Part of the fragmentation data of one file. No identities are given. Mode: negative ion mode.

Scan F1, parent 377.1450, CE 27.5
INTENSE: 59.0125 71.0125 75.0074 85.0282 113.0233 127.0753 249.0611 267.0718 377.1435
MODERATE: 87.0074 89.0231 99.0076 119.0339 187.0758

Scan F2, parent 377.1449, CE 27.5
INTENSE: 73.0281 153.0911 171.1018 215.0919
MODERATE: 59.0125 135.0441 141.0548
FAINT: 71.0126 79.0539 89.0231 97.0646 101.0229 135.0806 197.0812

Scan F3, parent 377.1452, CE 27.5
INTENSE: 73.0282 171.1018 215.0919
MODERATE: 59.0125 71.0125 85.0282 87.0439 101.0231 113.0233 113.0599 215.1266 281.0876 377.1408
FAINT: 257.1030

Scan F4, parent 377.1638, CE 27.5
INTENSE: 59.0125 255.1599 289.1477 377.1635
MODERATE: 115.0389
FAINT: 57.0332 71.0125 74.9897 87.0075 120.9952 150.0411 237.1490 257.1755 290.1505

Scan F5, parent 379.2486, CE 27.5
INTENSE: 59.0125
FAINT: 71.0123 96.9588 191.0556 299.2013 341.1072

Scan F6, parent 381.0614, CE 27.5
INTENSE: 119.0491 190.9978
MODERATE: 117.0335 145.0285 147.0441 163.0028 189.0185 206.0211 366.0378 381.0605
FAINT: 175.0391 277.0499 305.0449 323.0548

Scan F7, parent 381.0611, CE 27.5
INTENSE: 163.0027 190.9978 366.0376 381.0613
MODERATE: 119.0127 206.0213
FAINT: 59.0124 71.0125 91.0176 147.0077 164.0059 175.0033 192.0011 367.0413

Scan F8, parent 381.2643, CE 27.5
INTENSE: 181.1225 199.1332
MODERATE: 179.1069
FAINT: 59.0124 78.9577 152.9949 153.1276 165.1274 170.0575 200.1369 215.1282 217.0024 363.2531 381.2644

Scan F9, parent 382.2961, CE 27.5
INTENSE: 59.0125
FAINT: 70.9283 71.0126 79.9560 80.9640 209.1171 255.2316

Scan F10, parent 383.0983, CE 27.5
INTENSE: 69.0332 185.0083
MODERATE: 97.0282 99.0075 161.0347 383.0976
FAINT: 55.0175 59.0124 71.0126 72.9918 95.0126 141.0183 153.0913 186.0118

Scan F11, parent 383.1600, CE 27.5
INTENSE: 125.0961 201.1124 213.1124 223.0947 235.0944 278.1132 307.1907 325.2019 329.1730 347.1833 383.1584
MODERATE: 59.0125 171.1016 260.1024

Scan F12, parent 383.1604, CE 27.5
INTENSE: 347.1835
MODERATE: 59.0125 125.0961 137.0962 153.0912 193.0840 209.0789 285.0404 286.0476 307.1911 325.2012
FAINT: 196.0005 249.1108 348.1855

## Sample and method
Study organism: Hydrangea macrophylla
Mass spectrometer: Q Exactive
Dataset: Reference metabolome of Hydrangea macrophylla, several tissues, redundant spectra removed
